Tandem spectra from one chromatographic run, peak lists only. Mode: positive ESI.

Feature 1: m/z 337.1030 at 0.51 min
mz = { 337.1049,335.1437,204.9830,209.9992,331.2313,217.8871,280.1188,251.0220,263.0387,248.9734 };
y = { 100,12,11,10,10,8,8,7,7,5 };

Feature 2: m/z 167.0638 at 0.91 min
mz = { 84.9576,143.9973,167.0669,124.0899,110.0532,162.0070,103.9721,142.9661,147.0496,107.0707,102.9704,153.9565,125.9806,148.9894,161.9688,113.1245 };
y = { 100,26,17,14,13,12,12,12,11,10,9,9,9,7,7,5 };

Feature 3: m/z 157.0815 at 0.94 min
mz = { 157.0812,106.9935,135.9448,142.9845,83.0054,112.0863,137.9886,115.0567,120.1215,128.9509 };
y = { 100,22,12,11,10,8,8,7,7,6 };

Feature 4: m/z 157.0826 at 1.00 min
mz = { 157.0834,106.9914,125.0037,112.0056,102.9636,153.9519,79.0156 };
y = { 100,18,11,9,8,7,6 };

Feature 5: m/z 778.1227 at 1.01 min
mz = { 157.0829,484.4751,384.4637,554.8396,650.1613,313.9712,752.5053,455.3990,648.9438,155.0540,644.0090,387.2763,379.8876,675.3198,682.7625,443.7592,630.9739,515.3688,635.9324,311.1449,425.2503,680.6450 };
y = { 100,12,11,11,11,11,11,10,10,10,9,8,8,8,8,7,7,7,7,6,6,5 };

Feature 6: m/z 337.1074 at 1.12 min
mz = { 337.1039,293.8681,281.1409,305.0055,313.9248,316.0461,289.9107,131.9795,176.9340,211.0540,289.8671,105.0312,161.0571,307.0785,315.9393,334.9619,221.8547,228.8419,231.1012,329.0334,286.1925 };
y = { 100,11,11,10,10,9,9,7,7,7,7,6,6,6,6,6,5,5,5,5,4 };

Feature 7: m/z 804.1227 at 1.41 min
mz = { 183.0982,184.1022,183.0415,714.7407,681.3322,640.3662,644.0267,702.9379,340.0127,517.9172,494.9655,383.9187,589.1686,770.9158,584.7756,623.0275,567.8685,639.8672 };
y = { 100,19,12,10,8,7,7,7,6,6,6,6,6,6,5,5,5,5 };

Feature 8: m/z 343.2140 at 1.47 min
mz = { 183.0989,184.1043,181.1942,128.8747,254.9146,303.1205,331.2135,327.2172,181.0887,158.0410,192.9273,268.7301,341.2699,163.0719,315.0417,199.0862,250.9721,294.9675,296.0663,323.9229,341.2305,331.0214 };
y = { 100,17,11,10,9,9,9,9,8,8,8,7,7,7,7,7,7,7,6,6,6,6 };

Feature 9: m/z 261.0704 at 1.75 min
mz = { 193.9953,214.0357,227.0023,109.0905,204.9252,221.0686,231.0257,234.0125,242.2045,121.0578,218.0462,113.0667,248.1345,201.0284 };
y = { 100,94,91,85,85,82,79,76,76,71,68,65,65,47 };

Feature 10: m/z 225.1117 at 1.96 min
mz = { 183.0164,159.9646,115.0380,146.9998,178.0511,184.9670,195.9601,207.1031,190.9637,143.0802 };
y = { 100,93,75,56,51,51,38,36,33,29 };

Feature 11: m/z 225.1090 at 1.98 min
mz = { 225.1080,177.9522,201.9971,207.1377,186.0310,165.0589,200.9692,184.9597,191.0227,214.0941,160.0446,141.9548,183.0121,219.8782,182.9464,137.0616 };
y = { 100,12,11,10,10,9,9,9,9,8,7,7,7,6,6,5 };

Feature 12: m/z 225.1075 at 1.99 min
mz = { 225.1096,223.0927,147.0524,209.1539,114.9221,193.9920,216.9783,179.0593,125.0965,183.0267,176.9361,137.9627,220.9822,190.0859,202.9786,117.9802,159.9796,182.9054,206.1410,182.9498 };
y = { 100,11,9,8,8,7,7,7,6,6,6,6,5,5,4,4,4,4,4,4 };

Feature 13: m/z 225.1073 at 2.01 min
mz = { 225.1102,93.0692,168.9723,180.9854,202.0387,140.9695,140.8808,212.1559,137.0899,207.1408,111.9523,159.9655,170.9646,182.8951,221.0423 };
y = { 100,9,8,7,7,6,6,6,6,6,5,5,4,4,3 };

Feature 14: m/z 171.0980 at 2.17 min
mz = { 171.0988,153.0924,151.0711,152.9407,148.0113,164.9948,142.0683,152.0496,84.9585,160.0732,125.9850,137.0125,153.9320 };
y = { 100,15,11,10,10,10,9,9,8,6,6,5,5 };

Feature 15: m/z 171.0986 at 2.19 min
mz = { 171.0992,146.9979,148.0161,153.0434,142.0023,106.9665,97.0629,128.9635,150.0222,84.9577,80.9882,146.0937,155.0307,165.0054,130.0058 };
y = { 100,12,11,8,7,7,7,6,6,6,6,5,5,5,4 };

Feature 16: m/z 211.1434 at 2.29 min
mz = { 211.1460,193.1311,167.0672,164.0355,197.0111,194.1388,152.9434,192.1427,84.9570,135.0797,149.0108,99.0363,123.0786,165.0055,165.1372,106.0464,143.9915,175.0968,151.0943,123.0419 };
y = { 100,32,17,14,11,10,9,9,9,9,8,8,7,7,7,7,6,6,6,5 };

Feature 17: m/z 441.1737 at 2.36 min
mz = { 441.1748,418.1307,186.9881,439.2361,402.9100,163.1035,229.0655,384.8263,377.9457,300.1052,357.2434,213.0442,423.2220,157.0173,267.1105,354.0306,291.0497,375.0077 };
y = { 100,10,9,8,8,6,6,5,4,4,4,4,4,4,4,4,3,3 };

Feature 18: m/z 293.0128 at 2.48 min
mz = { 293.0102,268.9264,202.1050,193.1383,253.2631,123.1154,173.0972,287.9885,145.0455,261.0592,263.0717,84.9583,137.0556,229.0978,205.0614,228.0284,199.9584,205.0182,127.0358,134.0339,260.9749,270.9212 };
y = { 100,19,14,13,9,9,8,8,7,7,7,6,6,6,6,6,6,5,5,5,5,5 };

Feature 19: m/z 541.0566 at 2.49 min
mz = { 271.0303,156.0106,272.0301,92.0473,273.0254,157.0142,181.0492,269.1411 };
y = { 100,41,17,7,7,6,6,5 };

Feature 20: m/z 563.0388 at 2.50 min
mz = { 293.0147,311.0284,156.0112,294.0090,271.0314,295.0063,446.3344,296.0122,290.2028,443.0149,517.4626,143.0042,311.0038,293.1854 };
y = { 100,11,10,9,8,7,6,6,5,5,5,5,5,4 };

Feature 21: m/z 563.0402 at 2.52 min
mz = { 293.0102,561.1896,271.0305,292.9824,453.1660,473.8805,292.9087,294.0223,433.1263,514.6111,156.0120,492.9074,335.9894,534.3777,453.0616,506.0804,135.0512,155.0121,303.7157,150.1305,456.6535,297.1695 };
y = { 100,20,12,12,12,11,11,11,11,10,9,9,9,9,9,9,9,8,8,8,8,7 };

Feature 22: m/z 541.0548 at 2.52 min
mz = { 271.0317,156.0097,272.0303,283.1594,380.9751,357.9954,461.5652,271.0996,270.0811,178.0768,265.1457,92.0518,360.9702,382.9438,284.1644,345.0034,463.1108,267.1588,281.1414,391.9879,458.0060,140.0199 };
y = { 100,31,13,13,9,7,6,6,6,5,5,5,5,5,4,4,4,4,4,4,4,4 };

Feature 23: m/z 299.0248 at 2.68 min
mz = { 299.0286,184.0068,249.0630,120.0423,231.0560,136.0365,254.0636,263.0759,297.1638,161.0437,169.0901,247.0878,163.0729,297.1371,116.0247,148.0455,167.1369,173.0769,219.0347,79.0204,223.9927,282.1443 };
y = { 100,42,41,24,23,14,13,13,13,11,11,11,10,10,10,9,9,9,9,8,8,8 };

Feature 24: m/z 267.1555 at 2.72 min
mz = { 267.1548,208.1055,136.0365,249.1139,250.1451,107.0715,198.0854,228.0684,169.9386,175.1074,194.0589,174.9957,260.0702,161.0657,171.1142,186.9914,197.0095,178.9886,231.0973,249.1460,205.0584,225.9906 };
y = { 100,12,10,9,7,6,6,6,5,5,5,5,5,4,4,4,4,4,3,3,3,3 };

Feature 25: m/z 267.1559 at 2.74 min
mz = { 267.1554,249.1143,217.0754,133.0622,136.0407,186.0737,136.0590,249.1380,246.1008,189.1335,241.0594,233.0681,195.0986,178.0776,135.0751,140.9263,226.9994,244.0427,84.0412,220.0129,229.0219,81.0322 };
y = { 100,15,13,12,12,10,10,9,8,7,7,7,7,6,6,6,6,6,5,5,5,5 };

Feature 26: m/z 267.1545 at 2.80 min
mz = { 267.1560,136.0405,257.0766,150.0827,205.0987,223.0215,257.1347,159.0772,244.0352,131.0113,238.9780,213.1055 };
y = { 100,13,11,10,9,9,8,8,8,7,6,5 };

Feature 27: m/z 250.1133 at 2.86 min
mz = { 159.0791,120.0979,218.0891,143.0894,198.0157,189.0885,129.0964,115.0736,170.0455,233.1087,155.0599,203.0702,219.0685,99.0766,128.0587,134.0668,191.0629,228.0430,234.0961,250.1125,140.8977,186.0720 };
y = { 100,95,91,72,70,68,67,65,61,58,56,56,56,53,53,53,53,53,53,53,49,49 };

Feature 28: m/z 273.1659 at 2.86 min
mz = { 273.1633,254.0813,210.0151,169.0405,249.0444,131.0001,236.0404,260.0425,264.0427,93.0695,169.0015,247.0871 };
y = { 100,7,7,7,7,7,6,5,5,5,4,4 };

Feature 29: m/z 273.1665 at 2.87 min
mz = { 273.1657,169.0989,263.0841,146.0834,240.1646,161.1259,178.9899,243.0267,193.1541,154.0740,248.9980,181.0412,220.0946,127.0736,170.9070,192.9083,228.1187,224.9759,233.0706,159.9769,185.0484 };
y = { 100,11,8,7,7,7,7,6,6,6,6,6,6,5,5,5,5,5,5,4,4 };

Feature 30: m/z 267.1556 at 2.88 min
mz = { 249.1134,267.1576,204.0733,221.1168,190.0953,99.0415,250.1206,264.0225,208.0620,211.0754,214.0151,242.0724,215.1407,143.0819,144.0552,195.1423,263.0089,145.0676,159.0778,162.0633,114.9653,173.0506 };
y = { 100,47,18,13,13,12,10,10,9,9,9,9,8,8,8,8,8,7,7,7,6,6 };

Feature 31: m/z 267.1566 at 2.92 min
mz = { 267.1555,249.1088,265.1420,250.1124,99.0410,133.0817,231.0951,167.0842,169.0768,230.7570,161.0185,210.9740,97.0260,123.0832,151.1076,113.0567,138.0589,159.1151,117.0864,130.9653,154.0726,238.9381 };
y = { 100,17,9,8,7,5,5,4,4,4,4,4,4,4,4,3,3,3,3,3,3,3 };

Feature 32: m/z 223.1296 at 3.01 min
mz = { 223.1314,178.1283,211.0777,190.0298,188.0304,131.0887,210.0641,197.0106,196.0252,208.0341,119.0842,83.0798,177.1350,135.0428,151.0036,85.0274,172.8923,117.0632,141.9566 };
y = { 100,20,15,11,10,10,9,9,8,8,8,7,7,7,6,6,6,5,5 };

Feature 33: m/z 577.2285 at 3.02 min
mz = { 577.2276,267.1585,167.0751,575.2115,411.1778,497.9986,208.9783,522.2127,561.1952,291.9284,290.9648,345.0617,428.9861,299.1525,389.0659,442.0311,168.0471,343.1039,365.1966,418.0262,255.1195,359.0734 };
y = { 100,19,11,10,9,9,8,8,8,8,8,8,8,7,7,7,7,7,7,7,6,6 };

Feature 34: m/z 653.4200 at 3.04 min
mz = { 133.0838,89.0576,653.4124,635.3884,460.8219,645.5595,348.9127,522.9965,595.1110,135.1051,521.5433,636.3949,397.2430,505.0688,235.0928,274.1348,592.5381,639.9236,550.2593,633.3194,177.1099,479.5566 };
y = { 100,57,50,45,28,28,24,23,22,22,20,20,18,18,18,18,18,18,17,16,15,15 };

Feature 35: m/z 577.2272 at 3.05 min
mz = { 577.2254,562.3730,388.1270,218.9916,219.1502,497.1510,477.9472,508.5730,181.0477,345.9801,404.0663,553.9906,195.1605,190.9976,279.1176,389.0733,486.9578,229.1432,292.0232,407.0758,498.0975,243.9810 };
y = { 100,11,8,6,6,6,5,5,5,5,5,5,5,5,5,5,5,4,4,4,4,4 };

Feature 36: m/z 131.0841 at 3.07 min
mz = { 131.0844,122.0245,128.0478,86.0955,116.0604,105.0694 };
y = { 100,12,9,8,7,6 };

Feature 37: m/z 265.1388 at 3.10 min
mz = { 265.1401,209.1197,169.0243,154.0448,229.1675,245.0751,263.0791,198.9643,165.0890,111.0801,143.0005,155.0832,163.1143,242.0076,183.0793,204.0998,205.0906,164.0340,204.1402,191.0534 };
y = { 100,22,10,10,10,9,9,8,8,7,7,7,7,7,7,7,7,6,6,5 };

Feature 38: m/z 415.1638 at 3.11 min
mz = { 263.0786,415.1648,245.0690,227.0576,264.0816,246.0758,171.0311,165.0208,281.0965,209.0492,247.0703,390.1644,210.0475,121.1000,214.9935,375.1932 };
y = { 100,84,78,31,11,8,6,6,6,5,5,5,5,4,4,4 };

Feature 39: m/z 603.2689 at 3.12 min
mz = { 415.1639,263.0782,245.0686,227.0586,416.1657,209.0533,433.1738,264.0861,246.0722,228.0625 };
y = { 100,61,43,23,22,10,8,5,5,4 };

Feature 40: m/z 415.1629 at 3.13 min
mz = { 415.1610,263.0792,245.0696,227.0595,209.0602,264.0782,246.0719,215.0588,330.1217,228.0606,281.0960,211.0524,372.0555,171.0302,165.0277,302.1592,223.0349,329.1068,189.0418,247.0730,370.4576,183.0629 };
y = { 100,76,54,39,11,10,8,7,6,6,6,5,5,5,5,4,4,4,4,4,4,3 };

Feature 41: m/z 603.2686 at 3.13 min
mz = { 415.1638,263.0785,227.0581,245.0682,416.1729,181.0492,415.0784,433.1671,246.0725 };
y = { 100,38,26,19,19,7,7,6,4 };

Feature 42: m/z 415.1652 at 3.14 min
mz = { 415.1607,263.0802,245.0666,392.6922,183.0245,209.0457,264.0893,350.3051,227.0577,193.0105,333.1206,89.0605,222.0773,148.0334,226.1443,383.1486,189.0422,211.0979,269.1037,319.0318,340.7556,406.1677 };
y = { 100,74,43,15,11,11,10,10,10,8,8,8,8,8,7,7,7,7,7,7,7,7 };

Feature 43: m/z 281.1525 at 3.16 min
mz = { 107.0473,268.0952,281.1541,147.0802,133.0629,187.1060,185.0455,108.0508,269.0991,158.9910,225.0327,187.0471,263.1388,159.9985,161.0983,195.0132,259.0997,177.0051,178.0615,98.9722,100.9921,200.0245 };
y = { 100,76,50,43,35,22,16,14,12,12,10,10,9,9,9,8,8,8,8,7,7,6 };

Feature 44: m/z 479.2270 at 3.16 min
mz = { 281.1527,107.0488,187.1092,299.1628,133.0625,147.0805,149.0602,282.1566,108.0513,269.0997,145.0659,205.1168,317.1759,305.1477,85.0254,144.0582,161.0982,270.1071,171.0770,477.2411,297.1498,134.0655 };
y = { 100,85,34,33,33,18,16,15,11,11,9,9,8,7,7,7,7,7,6,5,5,5 };

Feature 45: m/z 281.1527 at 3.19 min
mz = { 268.0966,107.0468,133.0637,281.1497,187.1072,189.0292,158.9920,108.0542,258.9847,269.0941,267.0927,119.0015,220.0295,161.0956,159.0844,161.0406,224.1398,167.0366,187.0711,225.0721,121.1015,194.0987 };
y = { 100,58,43,27,14,13,11,9,9,9,8,7,7,7,6,6,6,6,5,5,5,5 };

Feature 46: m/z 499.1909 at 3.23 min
mz = { 499.1937,107.0462,108.0494,497.1720,396.1217,497.2032,299.1591,397.0428,452.5414,492.1586,335.1710,353.1133,397.4791,368.9988,205.0908,261.1019,438.8891,310.9369,451.0280,243.0600,202.9867,400.9818 };
y = { 100,15,14,13,13,10,9,8,8,8,8,8,7,7,7,6,6,6,6,6,6,6 };

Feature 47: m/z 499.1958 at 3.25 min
mz = { 499.1921,476.2773,223.0621,362.1357,496.9953,224.0158,359.1804,445.0295,479.0660,327.0449,258.0597,167.0302,209.0159,353.1078,279.2715,326.0322,347.6688,205.1225,320.9335,197.1459,307.0019,396.9596 };
y = { 100,13,11,11,11,10,10,10,10,10,9,9,8,8,8,8,8,8,8,7,7,7 };

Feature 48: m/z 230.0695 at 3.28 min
mz = { 230.0695,105.0320,215.0230,197.0120,150.0616,149.0590,179.0002,163.0257,160.9890,106.0351,145.0173,216.0255,180.0042,207.0501,181.0374,225.0650,212.0965,100.9886,161.9936 };
y = { 100,78,41,28,26,23,16,11,9,7,7,6,6,5,5,4,4,4,3 };

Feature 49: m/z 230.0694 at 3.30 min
mz = { 230.0686,105.0328,150.0627,215.0211,207.0503,197.0111,149.0601,106.0355,163.0276,181.0377,178.9996,212.0975,160.9896,216.0213,225.0669,211.0931,97.8732 };
y = { 100,55,20,18,11,10,9,9,6,5,5,5,4,4,3,2,2 };

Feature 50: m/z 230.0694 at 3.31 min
mz = { 230.0688,105.0325,215.0211,150.0618,149.0595,197.0105,106.0349,178.9982,160.9896,225.0611,163.0272,198.0159,212.1008,207.0520,95.0518,161.9938,181.0535,216.0244,111.0449,137.0932,185.0453,81.0664 };
y = { 100,65,30,28,23,21,14,12,10,7,7,4,4,4,4,3,3,3,3,3,3,3 };

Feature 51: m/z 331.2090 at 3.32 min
mz = { 331.2082,329.1935,149.0552,181.0534,230.0693,251.0807,232.0771,296.9453,207.0675,287.1116,179.0394,231.0818,286.0648,298.1952,276.1624,147.0741,180.0722,187.0456,105.0326,319.9681,145.0593,173.1163 };
y = { 100,13,3,2,2,2,2,2,2,2,2,2,2,1,1,1,1,1,1,1,1,1 };

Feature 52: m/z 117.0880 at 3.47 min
mz = { 89.0578,117.0890,88.0495,75.0422,115.0534 };
y = { 100,81,80,54,54 };

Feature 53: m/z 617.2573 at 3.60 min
mz = { 617.2571,539.9980,455.9873,212.9147,351.9617,558.0129,413.9787,247.9335,373.9651,289.9417,245.9326,265.9464,353.9580,393.9629,246.9195,177.1110,267.9428,287.9465,604.5882,615.3560,329.9573,478.0056 };
y = { 100,27,21,21,20,19,18,16,16,15,14,12,11,11,11,10,10,9,9,9,9,9 };

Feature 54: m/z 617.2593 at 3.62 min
mz = { 617.2512,558.0136,393.9692,289.9439,373.9650,331.9539,329.9614,309.9483,540.0024,477.9870,245.9391,475.9897,455.9902,285.9525,349.9632,246.9167,243.9406,265.1693,274.9326,287.9467,89.0583,615.2608 };
y = { 100,49,44,39,29,28,25,25,24,23,23,22,22,21,20,19,18,18,18,16,16,15 };

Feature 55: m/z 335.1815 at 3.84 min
mz = { 335.1820,333.2060,193.0931,333.1101,136.9273,117.0668,194.9767,321.1023,258.1433,264.9636,290.0744,164.0481,241.0341,290.0360,292.8996,290.9988,333.1691,93.0676,129.0696,151.0736,265.0743,119.0476 };
y = { 100,14,11,9,8,7,7,6,6,6,6,6,6,6,6,6,6,6,6,6,6,5 };

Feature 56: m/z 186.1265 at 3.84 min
mz = { 163.1131,145.1049,127.0952,141.0714,181.1291,172.0501,156.9319,162.9804,89.0392,113.0984,144.9941,154.1180,107.0475,75.0240,102.8658,174.0507,127.0066,142.0713,145.9205 };
y = { 100,24,16,13,12,11,10,10,9,9,8,8,7,7,7,7,5,5,5 };

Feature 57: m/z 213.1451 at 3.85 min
mz = { 213.1455,144.1536,163.0109,134.1045,95.0836,211.1166,125.9834,172.1390,84.9559,184.0671,100.9997,189.9732,191.0585,151.9094,158.9307,148.9495,197.1532 };
y = { 100,11,7,7,6,5,5,5,5,5,4,4,4,4,4,4,4 };

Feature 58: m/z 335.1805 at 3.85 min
mz = { 335.1821,184.9139,194.0808,272.9307,333.1989,222.0169,249.0508,266.1475,323.1194,146.0575,290.1985,226.0990,311.0613,228.8186,232.1153,280.1425,316.2638,309.1059,333.1747,190.0792,219.0758,188.0980 };
y = { 100,19,14,14,13,12,10,10,9,8,8,8,8,8,8,7,7,7,7,7,7,6 };

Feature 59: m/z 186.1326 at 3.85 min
mz = { 163.1144,181.1291,121.0709,107.0515,181.0038,121.1053,164.1186,76.0238,84.9580,89.0399,117.9754,165.1188,83.0805,133.9709,140.0650,110.9733,163.0881,148.0885,181.9446 };
y = { 100,35,13,10,10,10,10,8,8,8,8,8,7,7,7,7,6,6,5 };

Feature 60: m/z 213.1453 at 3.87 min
mz = { 213.1449,166.1251,167.0044,170.9108,84.9600,89.0571,195.1009,190.0301,151.1112,193.0398,102.9715,170.0788,93.0671,200.0868,176.0499,206.9957,195.1243 };
y = { 100,11,8,5,5,5,5,5,4,4,4,4,4,4,4,3,3 };

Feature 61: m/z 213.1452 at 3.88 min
mz = { 213.1468,143.9933,83.0213,204.0844,201.0954,194.1293,150.0621,190.9661,200.0598,131.9240,97.0266,106.0348,173.1242,185.0181,149.1331,196.1254,125.9816,149.9401 };
y = { 100,11,9,9,8,8,7,7,7,6,6,5,5,5,4,4,4,4 };

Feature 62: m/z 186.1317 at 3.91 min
mz = { 163.1142,181.1225,127.0915,164.1154,145.1020,99.0636,162.0995,181.9506,163.0236,142.0312,148.9812,143.9550,163.0688,145.9283,159.1209,161.9640,183.1305,75.0233,167.0826 };
y = { 100,47,43,33,22,16,12,11,9,8,8,8,8,7,7,7,6,6,5 };

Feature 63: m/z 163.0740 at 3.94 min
mz = { 163.0745,105.0326,140.0592,128.0479,106.0417,134.9803,83.0853,149.0674,160.0583,147.8096,146.9949,159.9908,105.9896,131.0492,140.9828 };
y = { 100,67,21,11,9,9,7,7,6,6,5,5,5,5,4 };

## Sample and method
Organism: Homo sapiens
Mass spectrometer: maXis impact HD
Method: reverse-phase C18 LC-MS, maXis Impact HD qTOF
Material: stool (fecal swab)
Extract: 90% ethanol-water
Study: American Gut Phase 1 - Metabolomics
Tags: human, stool, fecal, metabolome
